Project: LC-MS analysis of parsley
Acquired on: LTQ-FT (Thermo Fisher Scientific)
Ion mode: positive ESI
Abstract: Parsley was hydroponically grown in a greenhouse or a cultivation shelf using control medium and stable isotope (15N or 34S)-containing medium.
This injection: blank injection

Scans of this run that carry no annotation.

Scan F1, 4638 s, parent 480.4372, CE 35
183.0685 44
193.1750 131
250.1899 65
268.1989 38
270.2497 79
282.8338 47
299.2085 76
307.0491 41
314.3885 62
315.9029 60
317.1127 36
319.2220 173
323.0014 44
326.1634 92
331.2272 65
333.7854 114
337.3835 105
346.2951 78
365.1959 48
370.2924 52
383.2542 49
385.4054 39
386.4092 41
404.3169 199
405.1116 48
417.2932 134
418.4746 68
420.2553 175
433.3812 54
434.4255 102
435.1900 91
438.5222 92
439.2184 38
443.5313 113
450.3859 76
462.3731 999

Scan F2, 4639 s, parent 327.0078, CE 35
97.0347 26
98.9594 41
111.0356 30
129.0263 37
143.0799 31
155.1291 40
169.0852 23
171.0347 28
174.9816 184
197.0933 23
199.1129 26
213.1602 59
227.0788 49
249.2916 65
250.9173 999
253.3116 25
269.1794 26
270.1616 75
281.1716 31
291.3428 50
309.1537 936

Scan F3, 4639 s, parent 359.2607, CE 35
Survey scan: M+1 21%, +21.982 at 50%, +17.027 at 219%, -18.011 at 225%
139.0374 22
197.0109 21
239.0865 35
251.2310 88
269.2860 48
297.1111 26
298.2966 61
315.2607 26
323.3526 71
339.1950 26
341.1408 999
342.1824 72

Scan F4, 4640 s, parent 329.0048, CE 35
98.9034 43
174.9043 156
176.8573 73
183.1203 27
228.0503 32
250.8806 556
252.8529 999
255.0664 35
268.2824 21
282.3458 29
297.0984 38
310.1865 493
311.1615 211

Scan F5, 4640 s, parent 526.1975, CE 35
155.2048 153
197.0470 95
233.2793 100
247.9335 117
280.1250 75
282.3361 60
295.3209 138
314.1243 105
324.2225 85
325.0034 79
352.2240 103
366.9562 60
377.1451 163
385.3577 120
391.2539 219
393.1991 135
398.2856 120
405.1529 183
409.3250 85
410.9240 90
426.4801 80
428.6701 113
437.2333 170
441.2311 136
444.1172 95
446.9753 133
453.9039 364
465.2867 173
466.5428 217
468.4654 324
479.7453 330
498.5443 271
507.0886 392
508.2632 999
509.0106 168
516.9217 413

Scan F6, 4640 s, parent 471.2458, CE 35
176.9504 84
217.8479 517
219.7968 22
275.8251 27
323.1612 25
341.0258 21
383.1844 20
384.2237 98
412.2771 22
415.2331 29
425.2057 28
430.0560 999
446.9091 102
447.7570 129
453.3069 44

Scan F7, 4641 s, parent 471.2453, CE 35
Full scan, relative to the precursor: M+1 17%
176.9107 87
217.8748 583
247.8656 28
281.2374 25
285.8429 39
300.2388 25
384.1484 41
430.0359 999
436.2212 26
440.1543 20
447.1167 102
447.9384 101
453.2906 67

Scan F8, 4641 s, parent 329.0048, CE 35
99.0125 61
174.9021 161
176.9330 87
200.1847 23
214.2089 40
250.9612 512
252.9335 999
255.0736 61
282.3452 27
287.7144 31
292.3082 20
293.1282 35
297.1031 25
310.2068 482
311.2029 152

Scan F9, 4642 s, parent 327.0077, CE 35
99.0174 36
123.1338 31
129.0247 38
141.0789 22
143.0600 38
155.1304 26
174.9174 160
199.1975 24
213.1375 88
227.0393 59
249.2283 51
250.9851 999
269.2791 36
270.2448 58
291.2555 58
309.1255 986

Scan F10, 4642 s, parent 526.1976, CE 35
180.9620 109
216.8692 142
233.0216 100
239.2254 127
239.8610 133
250.2565 205
282.0621 175
327.2299 285
338.2254 482
352.2811 111
370.3239 177
371.1876 318
372.0767 94
377.9768 101
382.8853 238
393.3842 413
395.3696 105
396.2417 170
407.8026 98
425.3207 269
428.4070 121
438.4297 118
453.3758 351
463.4316 104
466.5501 406
468.4658 468
473.4059 111
479.8883 372
485.0540 183
490.1541 190
492.2409 94
498.8019 148
507.4244 568
508.4329 999
509.6827 331
511.1642 199

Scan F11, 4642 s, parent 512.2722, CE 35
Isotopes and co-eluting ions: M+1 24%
193.0424 133
208.9255 135
267.1925 469
279.2748 211
281.1229 253
284.9960 150
293.2405 630
306.8464 124
313.1957 403
323.2623 188
325.0062 999
336.8811 227
339.2275 535
367.0671 277
369.3344 171
381.3058 152
383.4094 168
385.3145 137
391.1781 145
400.1812 115
423.9637 156
425.3378 235
437.1603 119
439.2040 311
453.5047 466
464.7003 133
465.3956 143
467.0772 469
469.6655 166
472.3843 149
477.0906 287
493.3565 121
494.6606 223
495.4199 657
496.4539 186
504.4089 201

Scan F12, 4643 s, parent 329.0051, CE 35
98.9415 40
174.8948 146
176.9343 105
228.1060 23
249.2566 22
250.9130 522
252.9788 999
255.1791 65
282.3459 23
292.2162 23
293.1502 23
300.3185 22
310.2036 475
311.2715 208

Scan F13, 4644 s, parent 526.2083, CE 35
179.1422 123
217.2460 110
249.0783 165
254.0135 151
256.1809 164
269.0128 151
279.1950 103
293.0843 205
311.1085 386
311.8962 192
318.0905 123
324.3039 102
338.1917 117
339.0181 116
341.2462 177
350.8936 219
355.9435 280
366.0916 102
376.1703 319
377.3519 199
382.4404 123
393.0156 476
412.3704 188
421.4238 230
422.4989 258
438.3890 376
445.5290 158
452.3830 203
465.3731 378
466.3995 597
475.5441 191
485.0134 158
496.5158 224
507.6021 999
508.3566 905
509.1231 511

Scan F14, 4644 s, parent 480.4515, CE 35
156.0721 56
173.0066 76
179.0664 79
181.1074 52
186.9762 93
201.0766 121
209.0156 55
269.3332 62
286.0177 72
294.3173 161
296.3167 69
302.8084 65
309.0966 58
313.2155 47
343.3894 194
363.6912 106
376.3706 69
378.9769 65
392.4356 89
395.2094 55
403.4740 92
405.3509 85
406.4535 152
419.4108 85
422.2320 245
423.3049 235
431.4357 82
432.1398 68
434.3802 62
437.0333 140
441.9868 52
444.1445 379
445.3648 52
457.9504 130
462.0912 999
462.9861 373

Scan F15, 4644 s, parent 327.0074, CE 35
96.9631 25
98.9019 39
111.0738 39
128.9762 41
130.9647 35
141.0701 21
142.8657 34
155.1250 42
156.9957 22
171.0835 26
174.9840 186
213.0437 72
227.1783 52
249.2874 81
250.9294 908
268.7857 33
270.2571 65
281.1149 43
291.2239 37
308.3083 88
309.2883 999

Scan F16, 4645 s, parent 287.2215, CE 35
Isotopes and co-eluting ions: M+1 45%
104.9087 60
110.9506 30
118.9716 28
120.9693 47
136.8225 43
143.8368 35
149.1394 37
174.8237 185
183.8748 25
186.8029 180
188.9125 204
196.9889 23
199.2063 90
205.0197 55
207.2584 28
208.9466 65
212.9987 105
216.9379 28
223.1224 152
225.0377 260
229.1928 310
231.2383 90
240.9352 130
243.1541 65
244.9510 20
246.1121 52
250.8601 37
255.1512 999
256.9744 30
258.9398 55
269.1162 431
270.0490 123
272.9892 71
283.1847 23
284.2679 28

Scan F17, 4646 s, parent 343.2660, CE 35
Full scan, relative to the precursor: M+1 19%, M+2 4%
282.1033 34
307.2689 50
325.2310 999

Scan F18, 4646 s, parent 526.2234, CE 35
181.1657 411
195.8755 108
197.0273 82
202.2146 109
203.9893 72
281.1002 72
299.9914 104
305.3572 142
307.2701 136
325.2275 93
335.1969 218
358.7314 147
394.4380 164
395.1423 146
397.3816 109
400.1530 163
409.3351 66
412.3303 137
423.0745 137
424.1464 175
425.1887 329
435.3840 159
437.8441 559
442.4081 77
460.2554 120
463.7705 72
466.3741 364
467.3008 82
475.1431 93
480.1320 146
482.7037 131
484.9950 150
490.9860 229
507.1063 313
508.3295 999
509.3397 533

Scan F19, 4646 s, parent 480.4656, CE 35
137.0819 428
190.2326 215
193.1765 196
222.0563 285
244.9377 215
250.2185 318
283.1153 333
294.1625 345
309.1597 364
323.1006 455
334.0294 245
352.1211 310
366.9935 425
374.0270 306
377.2905 293
391.6897 579
399.9241 547
403.3407 203
405.2197 313
406.2578 354
406.9978 566
420.2510 371
422.3777 964
423.2364 453
426.7986 395
428.8384 445
430.4485 335
434.3130 409
436.2846 316
439.2666 751
448.4654 467
451.1389 399
462.2699 977
463.0054 999
471.0081 304
471.8048 365

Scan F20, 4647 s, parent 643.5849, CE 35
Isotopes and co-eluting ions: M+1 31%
237.2304 558
269.1281 245
278.9741 710
282.7048 557
305.3095 302
306.9245 270
325.2217 699
334.9741 270
347.3087 424
352.8573 534
355.3541 259
371.3027 301
378.2142 457
387.3745 279
395.6649 359
437.1464 268
439.2884 477
441.1558 361
453.7145 534
455.2759 551
472.4717 435
473.4838 212
495.0486 423
511.3718 326
523.4002 192
543.2454 330
551.2097 370
558.2598 346
562.1885 380
565.4501 360
576.3624 423
583.7446 271
585.0797 877
607.3563 739
625.3981 999
626.4562 225

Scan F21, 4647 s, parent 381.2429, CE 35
123.0846 30
208.8282 26
211.1349 24
235.0632 34
267.2466 22
293.1005 64
307.2561 37
309.3277 20
319.1894 38
321.1111 45
323.2290 67
335.0511 33
363.2249 999
364.2783 33

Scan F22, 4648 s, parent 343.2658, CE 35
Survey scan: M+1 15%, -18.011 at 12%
282.1299 36
307.2894 32
325.2338 999

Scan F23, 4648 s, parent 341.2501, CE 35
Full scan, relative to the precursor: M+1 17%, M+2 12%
121.0829 33
135.0702 34
149.1303 24
247.2911 62
323.2742 999

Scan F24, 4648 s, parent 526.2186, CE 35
223.1054 191
243.1894 121
265.3181 298
267.3270 179
285.2454 156
292.1138 110
296.3346 143
299.2765 196
310.1180 201
311.2285 121
323.2725 144
333.2462 127
340.1396 305
349.0816 156
366.8710 127
377.1271 132
381.4310 162
391.9708 356
398.7380 162
425.3298 324
431.1121 306
437.9050 274
439.3715 121
440.4265 120
445.4931 110
451.4097 301
452.3120 133
467.4835 178
476.9180 230
480.6701 124
485.2214 190
490.0517 470
491.2725 258
507.6056 564
508.5309 999
509.3438 103

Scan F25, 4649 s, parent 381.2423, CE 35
209.0902 23
281.1976 44
307.2297 26
309.0110 22
321.2184 42
323.0217 77
363.2054 999
364.1248 34
365.1766 20

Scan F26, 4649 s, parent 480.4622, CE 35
137.0048 47
165.0648 56
177.0055 36
191.2159 104
193.0710 120
195.2172 42
209.0956 108
222.0246 68
223.0977 39
227.0722 83
246.9451 63
248.0751 71
265.0436 53
278.1290 62
292.9844 70
350.0085 32
366.2070 89
381.3088 72
392.3033 42
393.3213 105
399.0398 67
401.0990 30
403.2655 40
406.2769 54
420.2115 64
420.8619 43
422.0838 65
423.2385 114
430.6848 40
435.3493 58
438.3646 50
445.2289 55
453.5269 43
461.4156 43
462.5229 999
463.5298 244

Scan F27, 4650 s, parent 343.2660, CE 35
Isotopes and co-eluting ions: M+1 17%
282.1827 42
307.2377 45
325.2496 999

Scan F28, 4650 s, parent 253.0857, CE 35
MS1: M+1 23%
104.8782 24
120.8382 20
123.0126 78
128.9403 68
151.0370 999
152.0415 23
154.9580 24
157.0019 27
169.0175 37
177.0693 37
178.9950 21
182.1386 20
185.1168 42
194.0680 24
195.0255 32
197.1445 92
207.0158 74
211.1471 91
217.1713 95
225.1212 122
234.0774 31
235.1515 333
238.2298 168
253.0892 632

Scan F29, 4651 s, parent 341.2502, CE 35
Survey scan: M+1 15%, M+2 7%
120.9378 35
135.0630 28
160.9904 25
217.1882 21
247.2471 50
305.2531 25
323.2741 999

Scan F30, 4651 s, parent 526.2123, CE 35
154.0796 186
165.1020 262
196.9333 169
266.2593 122
279.9058 271
282.1236 204
293.1854 132
293.9875 280
310.1790 308
317.7198 122
328.0510 123
355.3203 191
356.1942 179
366.1963 218
376.1304 197
377.8500 159
382.8696 191
406.2041 426
407.0767 160
420.3112 180
425.0646 171
449.1363 232
455.2053 124
456.8702 102
465.6965 320
466.4890 240
467.9274 151
473.3445 151
475.2872 204
480.1791 132
480.7901 151
491.4010 319
504.2798 158
508.2051 999
509.2715 769
521.5645 178

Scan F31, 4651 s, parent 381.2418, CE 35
181.1809 30
281.2528 50
293.1722 49
321.1460 28
323.1497 47
337.0843 25
363.3002 999
364.2119 40

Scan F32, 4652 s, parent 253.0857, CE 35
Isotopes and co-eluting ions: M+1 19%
102.9924 23
122.9456 20
128.9901 136
151.0552 999
166.9833 38
169.0656 63
177.1380 40
185.2000 37
195.1664 55
197.1420 62
207.1213 29
211.1802 36
217.1501 49
225.1494 139
234.1248 67
235.0942 153
238.1236 115

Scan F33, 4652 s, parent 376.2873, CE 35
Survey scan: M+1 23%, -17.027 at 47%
123.1245 114
135.1555 81
137.0195 91
153.0589 41
157.0478 301
161.0570 28
188.1942 34
189.1582 28
209.1645 55
218.9696 58
230.7965 41
233.9732 34
240.8923 54
242.7662 48
255.2934 515
256.1119 44
259.2736 187
267.2340 34
270.9129 92
281.1080 44
288.2517 34
302.1865 87
316.7061 44
323.4010 105
327.0226 231
330.1597 205
331.1014 148
333.1248 41
339.8452 57
341.1638 474
342.0602 54
344.8240 195
348.3901 48
357.1936 41
358.0389 247
359.1365 999

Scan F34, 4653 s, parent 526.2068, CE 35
182.0412 53
187.1238 262
206.8883 76
219.0294 133
269.9263 155
273.2841 111
279.1064 103
279.9808 135
305.2936 60
308.3150 82
312.1581 191
315.0167 75
325.0723 119
326.2682 119
332.9762 82
340.3331 68
353.3276 278
369.0394 53
394.3985 197
412.2954 191
427.2974 75
440.4585 104
443.8743 220
450.1559 106
465.1709 316
466.4429 302
467.5239 90
480.4697 382
481.3709 178
485.1456 142
490.4853 83
491.3364 604
495.2709 219
507.6774 742
508.4660 999
509.1556 304

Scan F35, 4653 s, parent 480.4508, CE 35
148.9479 85
189.1400 142
199.1663 130
218.2539 186
221.0393 149
286.2735 120
287.2742 80
295.0212 121
305.1725 159
308.1190 85
320.3402 74
336.7525 185
341.3345 148
352.2545 75
357.2966 99
377.3908 97
378.0626 141
381.3775 153
393.4441 131
404.4947 184
411.0893 111
417.0411 126
418.3189 102
420.1573 337
421.2275 86
422.7234 287
423.4505 199
426.8283 211
430.2987 294
435.9098 535
444.1843 338
445.2706 236
448.4831 136
449.1842 94
462.0334 999
463.1093 649

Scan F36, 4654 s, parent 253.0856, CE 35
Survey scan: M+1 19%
109.0652 24
121.0432 21
123.1272 53
128.9511 93
137.0560 23
147.0202 29
151.0373 999
152.0619 35
157.0747 51
166.9490 61
169.1424 25
171.1015 24
175.1667 26
176.9871 26
179.0345 37
195.0818 53
197.0906 55
207.1508 36
208.9250 42
211.1564 25
217.2010 92
225.1206 139
231.1048 25
235.1945 300
238.1031 219
239.0795 31

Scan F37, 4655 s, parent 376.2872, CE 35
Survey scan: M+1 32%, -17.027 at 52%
96.9915 37
108.9510 44
122.9053 69
125.0028 65
134.1052 40
137.0671 54
208.9705 72
218.8499 30
227.1755 44
255.2753 509
260.2711 40
269.2178 47
280.7234 40
295.0924 64
303.3367 47
307.2463 82
313.0500 44
327.1326 207
336.9520 117
340.3901 408
341.3428 628
348.1672 249
358.0784 999
359.1713 853
365.8795 147

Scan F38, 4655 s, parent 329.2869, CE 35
98.9901 36
174.9854 176
176.8916 85
196.9851 38
250.9417 475
252.8900 999
254.9957 70
283.3071 26
293.1418 50
297.1375 24
311.1195 356
312.0533 34
321.0563 22

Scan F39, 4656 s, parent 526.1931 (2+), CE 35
189.0315 139
194.9278 123
223.1087 138
281.3370 406
286.8023 163
297.3051 123
311.1348 427
323.2409 200
324.0711 158
326.1206 163
341.5774 131
345.1418 131
347.6844 202
367.3205 238
368.2485 167
371.3709 138
393.1999 205
423.2970 224
434.1748 190
435.1675 205
437.4884 197
438.4175 258
451.3470 155
452.4112 172
465.5462 999
467.3849 460
468.2764 350
469.3243 385
476.4990 558
480.2321 309
481.4887 163
482.3278 187
491.3889 217
507.5792 625
508.3922 336
509.3196 286

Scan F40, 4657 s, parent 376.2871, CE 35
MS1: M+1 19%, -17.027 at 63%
109.0775 53
115.0442 75
157.0221 34
169.1698 52
189.1095 52
189.9566 106
193.0310 48
238.1237 52
240.9926 112
254.1735 76
271.0534 126
292.3065 93
293.1252 75
296.9477 52
298.9451 351
306.6981 57
309.0623 104
310.2467 207
313.1339 161
315.9709 48
318.9527 231
323.3393 66
327.3061 201
330.6573 104
335.1724 108
341.3578 89
345.3217 194
348.4167 237
355.8443 70
358.4171 938
359.2591 999
369.3316 53
